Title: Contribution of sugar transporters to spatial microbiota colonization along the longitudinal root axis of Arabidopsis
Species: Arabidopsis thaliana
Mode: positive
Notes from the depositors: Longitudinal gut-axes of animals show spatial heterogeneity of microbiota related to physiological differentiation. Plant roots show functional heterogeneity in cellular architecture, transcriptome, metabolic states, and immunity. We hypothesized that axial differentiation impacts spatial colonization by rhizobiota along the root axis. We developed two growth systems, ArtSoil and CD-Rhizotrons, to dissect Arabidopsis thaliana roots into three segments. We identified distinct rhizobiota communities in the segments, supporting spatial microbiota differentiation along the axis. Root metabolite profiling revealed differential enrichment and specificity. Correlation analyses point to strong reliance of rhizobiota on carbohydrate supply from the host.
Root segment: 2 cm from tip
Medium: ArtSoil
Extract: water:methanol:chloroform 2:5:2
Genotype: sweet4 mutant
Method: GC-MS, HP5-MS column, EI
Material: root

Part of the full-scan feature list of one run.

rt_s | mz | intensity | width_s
520 | 105.0 | 3.5e4 | 2
520 | 163.0 | 2.7e4 | 2
520 | 197.0 | 2.0e4 | 2
530 | 180.0 | 2.6e4 | 2
541 | 174.1 | 1.0e5 | 1
542 | 248.1 | 2.5e4 | 2
542 | 73.1 | 1.2e5 | 2
542 | 147.1 | 5.0e5 | 2
542 | 247.1 | 7.3e4 | 1
542 | 172.0 | 2.2e4 | 1
546 | 341.0 | 3.3e4 | 1
557 | 149.1 | 2.0e4 | 2
557 | 73.1 | 1.4e5 | 2
557 | 189.1 | 1.2e5 | 1
557 | 292.1 | 1.1e5 | 1
557 | 205.1 | 4.5e4 | 1
557 | 103.0 | 4.3e4 | 1
557 | 133.0 | 3.1e4 | 1
557 | 102.1 | 2.9e4 | 1
557 | 307.1 | 2.2e4 | 1
557 | 117.0 | 2.2e4 | 2
563 | 245.0 | 7.2e4 | 1
571 | 73.1 | 5.5e4 | 2
571 | 215.1 | 3.9e4 | 1
571 | 115.1 | 3.8e5 | 1
571 | 97.1 | 3.5e5 | 1
571 | 129.1 | 1.5e5 | 1
571 | 69.1 | 1.2e5 | 1
571 | 111.1 | 8.6e4 | 1
571 | 128.1 | 7.7e4 | 1
571 | 72.1 | 4.9e4 | 1
571 | 71.1 | 4.7e4 | 1
571 | 87.1 | 3.0e4 | 1
571 | 85.1 | 2.7e4 | 1
571 | 114.1 | 2.6e4 | 1
571 | 145.1 | 4.0e5 | 1
571 | 127.1 | 2.1e5 | 1
571 | 109.1 | 7.4e4 | 1
571 | 83.1 | 3.7e4 | 1
571 | 201.2 | 2.8e4 | 1
571 | 84.1 | 2.3e4 | 1
573 | 241.1 | 2.3e4 | 1
576 | 204.1 | 6.6e5 | 1
576 | 218.1 | 3.8e5 | 1
576 | 73.1 | 2.2e5 | 2
576 | 100.1 | 7.3e4 | 1
576 | 188.1 | 6.1e4 | 1
576 | 278.1 | 4.5e4 | 1
576 | 116.0 | 2.4e4 | 2
576 | 189.1 | 2.4e4 | 1
576 | 133.0 | 2.2e4 | 1
576 | 216.1 | 2.1e4 | 1
576 | 149.1 | 1.9e4 | 2
576 | 306.1 | 3.0e4 | 1
579 | 156.1 | 9.3e4 | 1
583 | 141.1 | 2.0e4 | 1
589 | 117.1 | 2.7e4 | 2
590 | 201.1 | 2.4e4 | 2
594 | 218.1 | 1.5e5 | 2
594 | 219.1 | 1.5e5 | 2
594 | 73.1 | 1.3e5 | 2
594 | 117.1 | 7.9e4 | 2
594 | 291.1 | 6.2e4 | 1
594 | 292.1 | 3.9e4 | 1
594 | 101.1 | 3.5e4 | 2
594 | 128.1 | 2.1e4 | 2
595 | 71.1 | 6.8e4 | 1
595 | 85.1 | 5.3e4 | 1
600 | 221.1 | 2.4e4 | 2
602 | 201.1 | 2.9e4 | 2
613 | 160.1 | 6.7e4 | 2
613 | 73.1 | 6.5e4 | 2
613 | 130.0 | 2.9e4 | 2
613 | 117.0 | 2.1e4 | 2
613 | 116.1 | 1.9e4 | 2
647 | 155.1 | 4.3e4 | 2
656 | 147.1 | 1.6e6 | 2
656 | 73.1 | 1.4e6 | 2
656 | 233.1 | 8.3e5 | 2
656 | 245.1 | 4.3e5 | 2
656 | 189.1 | 3.3e5 | 2
656 | 190.1 | 2.8e5 | 2
656 | 191.1 | 2.2e5 | 2
656 | 133.0 | 2.1e5 | 2
656 | 175.0 | 1.9e5 | 2
656 | 335.1 | 1.9e5 | 2
656 | 307.1 | 1.5e5 | 2
656 | 265.1 | 1.3e5 | 2
656 | 101.0 | 1.2e5 | 2
656 | 217.1 | 1.2e5 | 2
656 | 263.1 | 9.6e4 | 2
656 | 117.0 | 9.4e4 | 2
656 | 171.0 | 9.3e4 | 2
656 | 131.0 | 7.1e4 | 2
656 | 319.1 | 6.3e4 | 2
656 | 221.1 | 5.5e4 | 2
656 | 143.0 | 5.4e4 | 2
656 | 72.1 | 4.7e4 | 2
656 | 305.1 | 4.2e4 | 2
656 | 129.0 | 2.3e4 | 2
656 | 203.0 | 2.3e4 | 2
656 | 116.0 | 2.2e4 | 2
656 | 306.1 | 7.5e4 | 2
662 | 73.0 | 5.5e4 | 2
662 | 116.1 | 2.3e4 | 2
662 | 117.0 | 3.6e4 | 2
667 | 73.1 | 9.6e4 | 2
667 | 97.1 | 7.6e4 | 2
667 | 75.0 | 6.0e4 | 2
667 | 143.0 | 4.8e4 | 2
667 | 117.0 | 3.2e4 | 2
667 | 213.1 | 2.3e4 | 2
667 | 125.1 | 2.2e4 | 2
667 | 159.1 | 1.5e5 | 2
667 | 83.1 | 8.6e4 | 2
667 | 155.1 | 8.3e4 | 2
667 | 216.1 | 5.9e4 | 2
667 | 245.1 | 5.1e4 | 2
667 | 215.1 | 4.8e4 | 2
667 | 69.1 | 3.7e4 | 2
667 | 139.1 | 3.1e4 | 2
667 | 231.1 | 2.3e4 | 2
667 | 111.1 | 1.9e4 | 2
674 | 217.1 | 4.1e4 | 2
675 | 232.1 | 7.9e5 | 2
675 | 218.1 | 1.4e5 | 2
675 | 100.1 | 1.1e5 | 2
675 | 202.1 | 6.1e4 | 2
675 | 188.1 | 5.9e4 | 2
675 | 117.0 | 3.1e4 | 2
675 | 216.1 | 2.4e4 | 2
675 | 306.1 | 2.3e4 | 2
675 | 133.0 | 2.7e4 | 3
675 | 149.0 | 2.4e4 | 3
675 | 73.1 | 3.6e5 | 3
676 | 156.1 | 1.2e6 | 2
676 | 147.1 | 2.3e5 | 3
676 | 258.1 | 1.4e5 | 2
676 | 121.6 | 2.2e4 | 2
676 | 230.1 | 1.1e5 | 2
676 | 75.0 | 5.7e4 | 4
677 | 174.1 | 8.5e4 | 2
677 | 84.1 | 7.3e4 | 2
680 | 174.1 | 2.0e5 | 2
680 | 304.1 | 6.2e4 | 2
683 | 173.1 | 6.1e4 | 2
683 | 73.1 | 6.6e4 | 3
683 | 97.1 | 4.5e4 | 2
683 | 117.0 | 3.1e4 | 2
683 | 229.1 | 2.3e4 | 2
683 | 159.1 | 2.1e4 | 2
683 | 245.1 | 2.0e4 | 2
683 | 231.1 | 1.9e4 | 2
683 | 83.1 | 1.9e4 | 2
684 | 155.1 | 5.8e4 | 3
684 | 314.1 | 3.8e4 | 2
688 | 263.2 | 1.4e5 | 2
688 | 278.2 | 2.3e4 | 2
691 | 239.0 | 2.3e4 | 2
707 | 383.2 | 2.3e4 | 2
707 | 363.1 | 2.2e4 | 2
708 | 174.1 | 1.0e5 | 2
708 | 133.1 | 1.9e4 | 2
708 | 148.1 | 2.3e5 | 2
716 | 159.1 | 2.8e4 | 2
716 | 73.1 | 8.7e4 | 2
716 | 306.1 | 5.3e4 | 2
716 | 205.1 | 4.8e4 | 2
716 | 117.0 | 4.4e4 | 2
716 | 234.1 | 2.9e4 | 2
723 | 342.1 | 5.2e4 | 1
723 | 239.0 | 3.8e4 | 1
731 | 246.1 | 7.5e5 | 2
731 | 73.1 | 1.9e5 | 2
731 | 128.1 | 1.5e5 | 2
731 | 156.1 | 1.0e5 | 2
731 | 230.1 | 7.5e4 | 2
731 | 348.2 | 6.1e4 | 2
731 | 84.1 | 4.2e4 | 2
731 | 129.0 | 3.6e4 | 2
731 | 218.1 | 3.3e4 | 2
731 | 149.0 | 3.1e4 | 2
731 | 363.2 | 2.8e4 | 2
731 | 100.1 | 2.6e4 | 2
731 | 204.1 | 2.5e4 | 2
731 | 133.0 | 2.3e4 | 2
731 | 258.1 | 2.1e4 | 2
737 | 96.1 | 3.2e4 | 2
737 | 61.0 | 2.1e4 | 2
740 | 188.1 | 2.9e4 | 2
750 | 245.1 | 2.6e4 | 2
760 | 73.1 | 1.5e5 | 2
760 | 231.1 | 1.1e5 | 2
760 | 116.1 | 1.1e5 | 2
760 | 132.1 | 5.6e4 | 2
760 | 188.1 | 5.5e4 | 2
760 | 141.1 | 5.1e4 | 2
760 | 100.0 | 2.0e4 | 2
760 | 74.1 | 2.0e4 | 2
760 | 202.0 | 2.0e4 | 2
760 | 117.1 | 4.6e4 | 2
760 | 131.0 | 2.6e4 | 2
760 | 218.1 | 2.5e4 | 2
769 | 217.1 | 2.2e4 | 2
769 | 103.0 | 2.1e4 | 2
772 | 156.1 | 1.0e5 | 2
772 | 73.1 | 8.5e4 | 2
772 | 131.0 | 2.8e4 | 2
772 | 84.0 | 2.4e4 | 2
772 | 83.1 | 2.1e4 | 2
772 | 90.1 | 2.0e4 | 2
772 | 173.1 | 1.5e5 | 2
772 | 155.1 | 7.9e4 | 2
772 | 157.1 | 2.6e4 | 2
772 | 74.1 | 1.9e4 | 2
774 | 268.1 | 2.3e4 | 2
775 | 277.2 | 4.0e4 | 2
775 | 292.2 | 2.0e4 | 2
778 | 160.0 | 2.6e4 | 2
778 | 97.1 | 2.3e4 | 2
781 | 100.1 | 4.5e4 | 2
782 | 217.1 | 5.8e4 | 1
782 | 204.1 | 5.7e4 | 1
795 | 190.1 | 3.5e4 | 2
795 | 304.1 | 3.2e4 | 2
795 | 100.0 | 2.7e4 | 2
795 | 230.1 | 2.5e4 | 1
795 | 202.1 | 2.1e4 | 2
795 | 147.1 | 6.0e5 | 2
795 | 227.1 | 5.9e5 | 2
795 | 73.1 | 5.3e5 | 2
795 | 203.1 | 4.2e5 | 2
795 | 317.2 | 2.2e5 | 2
795 | 319.2 | 2.1e5 | 2
795 | 156.1 | 1.8e5 | 1
795 | 205.1 | 1.8e5 | 2
795 | 204.1 | 1.3e5 | 2
795 | 128.1 | 1.2e5 | 2
795 | 103.1 | 1.0e5 | 2
795 | 216.1 | 1.0e5 | 2
795 | 218.1 | 9.9e4 | 2
795 | 155.1 | 9.4e4 | 2
795 | 129.1 | 8.1e4 | 2
795 | 189.1 | 7.4e4 | 2
795 | 126.1 | 6.4e4 | 2
795 | 188.1 | 5.6e4 | 2
795 | 133.0 | 5.5e4 | 2
795 | 344.2 | 5.1e4 | 2
795 | 131.0 | 4.6e4 | 2
795 | 345.2 | 4.1e4 | 2
795 | 211.1 | 4.0e4 | 2
795 | 157.1 | 3.9e4 | 2
795 | 329.1 | 3.4e4 | 1
795 | 139.1 | 3.4e4 | 2
795 | 191.1 | 3.2e4 | 2
795 | 301.2 | 2.7e4 | 2
795 | 113.1 | 2.7e4 | 2
795 | 419.2 | 2.5e4 | 2
795 | 130.0 | 2.3e4 | 2
795 | 200.1 | 2.3e4 | 1
795 | 127.0 | 2.1e4 | 3
795 | 146.1 | 1.9e4 | 2
795 | 346.2 | 1.9e4 | 2
796 | 217.1 | 3.0e5 | 2
796 | 307.2 | 9.3e4 | 2
796 | 117.0 | 4.8e4 | 2
796 | 219.1 | 3.7e4 | 2
796 | 243.1 | 2.6e4 | 2
796 | 277.1 | 2.6e4 | 2
796 | 332.1 | 2.4e4 | 2
796 | 186.1 | 2.8e4 | 2
805 | 117.1 | 2.6e4 | 2
809 | 259.1 | 2.6e4 | 2
809 | 349.2 | 2.4e4 | 2
810 | 243.1 | 3.9e4 | 2
810 | 171.1 | 3.6e4 | 2
811 | 292.1 | 5.3e4 | 2
811 | 103.0 | 3.9e4 | 2
811 | 217.1 | 1.1e5 | 2
811 | 205.1 | 1.0e5 | 2
811 | 333.1 | 6.2e4 | 2
811 | 319.1 | 2.7e4 | 2
811 | 307.2 | 2.6e4 | 2
811 | 117.0 | 2.5e4 | 2
811 | 189.0 | 2.1e4 | 2
811 | 394.2 | 3.1e4 | 2
812 | 299.1 | 7.3e4 | 2
812 | 357.1 | 6.9e4 | 2
812 | 315.1 | 1.9e4 | 2
814 | 156.1 | 1.9e6 | 2
814 | 155.1 | 7.3e5 | 2
814 | 73.1 | 6.6e5 | 2
814 | 245.1 | 6.3e5 | 2
814 | 203.1 | 2.5e5 | 2
814 | 75.0 | 1.8e5 | 2
814 | 347.2 | 1.8e5 | 2
814 | 128.1 | 1.4e5 | 2
814 | 131.0 | 1.4e5 | 2
814 | 229.1 | 9.8e4 | 2
814 | 145.1 | 9.2e4 | 2
814 | 74.1 | 8.6e4 | 2
814 | 114.1 | 6.9e4 | 2
814 | 204.1 | 6.8e4 | 2
814 | 227.1 | 6.4e4 | 2
814 | 133.0 | 6.3e4 | 2
814 | 230.1 | 6.2e4 | 2
814 | 362.2 | 6.2e4 | 2
814 | 100.1 | 6.2e4 | 2
814 | 139.1 | 5.7e4 | 2
814 | 126.1 | 5.7e4 | 2
814 | 273.1 | 5.7e4 | 2
814 | 301.2 | 5.3e4 | 2
814 | 116.0 | 5.0e4 | 2
814 | 142.1 | 4.8e4 | 2
814 | 130.1 | 4.5e4 | 2
814 | 115.0 | 4.4e4 | 2
814 | 188.1 | 4.2e4 | 2
814 | 132.0 | 3.7e4 | 2
814 | 216.1 | 3.3e4 | 2
814 | 244.1 | 3.2e4 | 2
814 | 228.1 | 3.1e4 | 2
814 | 272.1 | 2.8e4 | 2
814 | 72.1 | 2.8e4 | 2
814 | 146.1 | 2.6e4 | 2
814 | 140.0 | 2.1e4 | 2
814 | 83.1 | 2.1e4 | 2
814 | 101.1 | 2.0e4 | 3
814 | 231.1 | 1.9e4 | 2
814 | 344.2 | 1.8e4 | 2
814 | 147.1 | 4.1e5 | 4
814 | 218.1 | 1.0e5 | 2
814 | 232.1 | 5.9e4 | 2
814 | 129.1 | 4.4e4 | 2
814 | 257.1 | 4.3e4 | 2
814 | 258.1 | 2.2e4 | 2
814 | 219.1 | 3.4e4 | 2
815 | 217.1 | 2.3e5 | 1
815 | 450.2 | 2.1e4 | 2
817 | 292.1 | 4.9e4 | 2
821 | 295.1 | 2.3e4 | 2
825 | 292.1 | 3.7e4 | 2
829 | 77.0 | 2.0e4 | 3
829 | 214.1 | 1.9e4 | 2
831 | 73.1 | 6.0e4 | 4
831 | 334.2 | 5.5e4 | 2
831 | 128.1 | 2.9e4 | 2
831 | 244.1 | 2.8e4 | 2
832 | 204.1 | 4.9e4 | 2
838 | 204.1 | 4.1e4 | 2
838 | 191.1 | 2.2e4 | 2
841 | 73.1 | 1.8e5 | 2
841 | 375.1 | 8.0e4 | 2
841 | 211.0 | 4.4e4 | 2
841 | 217.1 | 3.9e4 | 2
841 | 149.0 | 3.5e4 | 2
841 | 183.0 | 2.9e4 | 2
841 | 257.0 | 2.9e4 | 2
841 | 133.0 | 2.1e4 | 2
841 | 129.0 | 2.1e4 | 2
841 | 221.1 | 1.9e4 | 2
841 | 273.1 | 3.5e5 | 2
841 | 347.1 | 9.0e4 | 2
841 | 363.1 | 7.9e4 | 2
841 | 465.2 | 3.9e4 | 2
841 | 305.1 | 2.8e4 | 2
845 | 258.2 | 2.7e4 | 2
845 | 117.0 | 2.0e4 | 4
846 | 204.1 | 3.7e4 | 2
846 | 217.1 | 2.6e4 | 2
856 | 217.1 | 2.4e4 | 4
857 | 73.1 | 2.3e5 | 2
857 | 173.0 | 1.2e5 | 2
857 | 157.0 | 9.3e4 | 2
857 | 290.1 | 8.9e4 | 2
857 | 316.1 | 8.3e4 | 2
857 | 133.0 | 3.9e4 | 2
857 | 129.0 | 3.3e4 | 2
857 | 246.1 | 2.2e4 | 3
857 | 103.0 | 2.1e4 | 2
864 | 245.1 | 9.0e4 | 2
870 | 173.0 | 2.9e4 | 2
870 | 157.0 | 1.9e4 | 2
872 | 217.1 | 1.8e5 | 2
872 | 307.1 | 1.4e5 | 2
872 | 73.1 | 1.4e5 | 3
872 | 103.1 | 1.3e5 | 2
872 | 133.0 | 2.4e4 | 2
872 | 189.1 | 2.3e4 | 2
872 | 205.1 | 1.9e4 | 2
872 | 277.1 | 2.8e4 | 2
875 | 205.1 | 6.4e4 | 2
875 | 275.1 | 3.8e4 | 2
875 | 219.1 | 3.2e4 | 2
875 | 292.1 | 3.1e4 | 2
875 | 247.1 | 2.9e4 | 2
875 | 305.1 | 2.4e4 | 2
876 | 157.0 | 2.9e4 | 2
876 | 117.0 | 2.4e4 | 3
876 | 73.1 | 6.1e5 | 2
876 | 147.1 | 4.0e5 | 2
